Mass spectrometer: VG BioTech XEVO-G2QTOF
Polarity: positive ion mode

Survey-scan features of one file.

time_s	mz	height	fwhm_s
608	223.986	2.9e2	3
608	148.058	1.9e2	2
608	176.092	1.9e2	2
608	90.508	2.4e2	2
608	101.067	1.0e2	2
609	449.116	1.0e2	2
609	151.035	1.6e2	2
609	112.518	3.0e2	1
609	110.019	1.8e2	1
610	223.991	2.4e2	4
610	148.060	2.4e2	6
610	195.997	1.5e2	1
610	335.193	1.5e2	2
610	176.096	1.4e2	1
610	186.980	2.9e2	11
610	283.271	1.3e2	2
610	251.141	1.1e2	1
610	147.935	1.6e2	1
611	94.043	1.7e2	5
611	449.106	2.2e2	3
611	158.962	1.4e2	2
611	149.029	1.1e2	1
611	90.501	2.2e2	2
611	140.994	1.8e2	6
611	142.125	1.2e2	3
612	147.929	1.6e2	2
612	112.520	3.3e2	5
612	94.046	2.4e2	3
612	156.991	2.1e2	4
612	281.250	2.0e2	5
612	381.079	1.4e2	2
612	284.267	1.2e2	3
613	131.534	2.4e2	8
613	182.961	2.1e2	3
613	355.102	2.1e2	3
613	227.200	1.1e2	2
614	101.071	1.2e2	4
615	91.500	1.6e2	3
615	284.904	1.1e2	3
615	141.989	1.1e2	3
615	110.022	2.0e2	3
615	102.033	1.3e2	4
615	91.504	3.0e2	4
616	112.517	2.8e2	7
616	190.957	1.7e2	1
616	284.263	1.1e2	2
616	130.049	2.9e2	3
616	142.121	1.9e2	5
616	284.912	1.5e2	3
616	281.245	1.5e2	2
616	147.075	1.1e2	2
616	109.523	1.1e2	1
616	255.231	1.8e2	2
616	182.960	1.5e2	2
616	171.148	1.4e2	2
616	148.062	1.3e2	1
617	149.931	1.5e2	2
617	355.112	1.2e2	2
617	110.019	2.8e2	1
617	224.165	3.4e2	4
618	267.269	2.4e2	1
618	91.500	1.7e2	2
618	132.531	1.1e2	3
618	186.983	2.6e2	5
618	156.993	2.0e2	2
618	381.079	1.6e2	3
618	131.533	2.8e2	1
618	160.094	1.2e2	4
619	355.097	1.3e2	3
619	163.039	3.5e2	8
619	94.045	2.2e2	3
619	89.506	1.0e2	2
619	94.545	1.1e2	2
619	182.958	1.7e2	3
619	114.017	1.1e2	1
620	111.519	3.8e2	2
620	188.959	1.6e2	4
620	279.231	2.3e2	1
620	148.060	1.9e2	2
620	99.510	1.8e2	1
620	267.268	1.5e2	1
620	113.017	3.0e2	2
620	140.994	1.8e2	2
621	130.046	2.5e2	1
621	91.505	1.8e2	2
621	281.252	1.5e2	3
621	190.956	1.3e2	3
622	284.912	2.4e2	3
622	149.024	1.1e2	2
622	225.164	1.2e2	2
622	186.978	2.5e2	6
623	142.124	2.5e2	1
623	131.535	1.9e2	5
623	109.524	1.6e2	2
623	101.071	1.4e2	7
623	284.263	1.3e2	4
623	176.089	1.6e2	2
623	85.075	1.5e2	3
623	126.970	1.2e2	3
623	114.018	1.1e2	2
623	143.955	1.1e2	3
623	140.996	2.5e2	3
623	381.087	1.6e2	5
623	176.095	1.2e2	3
623	182.987	1.1e2	4
625	224.164	4.3e2	5
625	163.039	4.1e2	7
625	91.504	2.0e2	3
625	186.987	1.4e2	4
625	109.520	1.4e2	4
625	102.034	1.2e2	4
625	148.059	2.4e2	3
625	160.100	1.4e2	4
625	279.230	1.4e2	3
625	171.150	1.4e2	8
626	156.990	3.0e2	1
626	130.049	2.6e2	4
626	255.233	2.0e2	8
626	147.931	1.8e2	5
626	240.158	1.1e2	4
626	153.124	1.1e2	5
626	99.511	1.3e2	2
626	301.213	2.6e2	2
626	141.984	2.5e2	3
627	130.052	1.9e2	2
627	256.915	1.1e2	7
627	355.103	2.3e2	1
627	195.992	2.0e2	5
627	223.991	3.7e2	6
627	190.959	1.3e2	3
627	91.500	1.2e2	4
628	173.132	3.1e2	3
628	147.928	1.2e2	2
628	141.988	1.6e2	2
628	140.993	1.7e2	4
628	267.265	2.0e2	2
628	355.100	1.5e2	1
629	163.036	3.4e2	4
629	110.017	2.0e2	2
629	255.212	2.0e2	3
629	648.205	1.3e2	3
629	353.083	1.5e2	1
629	355.105	1.3e2	2
629	279.091	1.3e2	2
630	449.108	4.0e2	7
630	182.965	1.7e2	2
630	149.022	1.5e2	5
630	281.248	2.4e2	1
630	160.981	1.2e2	2
630	354.930	1.2e2	2
631	130.050	2.5e2	3
631	102.032	1.2e2	2
631	85.074	1.2e2	2
631	115.967	1.1e2	1
631	267.270	1.5e2	3
631	255.229	1.3e2	1
631	109.521	1.2e2	1
631	148.060	2.7e2	3
631	160.984	1.2e2	1
632	284.264	1.5e2	3
632	149.930	1.3e2	5
632	355.096	1.1e2	1
633	147.933	2.0e2	2
633	281.248	1.8e2	2
633	109.520	1.1e2	1
633	284.905	1.6e2	2
633	186.982	3.1e2	3
633	156.986	1.4e2	5
633	188.957	1.5e2	4
633	449.120	1.0e2	3
634	199.168	1.1e2	5
634	158.960	1.1e2	3
635	111.116	1.2e2	3
635	195.992	2.6e2	4
636	224.162	2.9e2	3
636	131.533	2.9e2	5
636	284.911	2.8e2	4
636	171.137	1.1e2	3
636	224.166	2.7e2	5
636	91.503	2.0e2	2
637	141.979	1.9e2	2
637	190.957	1.8e2	6
637	182.960	2.3e2	1
637	255.230	1.6e2	5
637	142.122	1.8e2	1
637	267.275	1.8e2	1
638	147.929	1.6e2	3
638	160.095	1.1e2	4
638	182.970	1.3e2	1
638	149.929	1.2e2	3
638	284.908	2.9e2	1
638	188.955	1.4e2	2
638	141.988	1.2e2	3
639	142.120	1.7e2	4
639	149.933	1.3e2	2
639	158.959	1.2e2	2
639	148.060	1.2e2	3
639	160.985	1.1e2	1
639	224.171	2.3e2	2
639	178.991	1.5e2	4
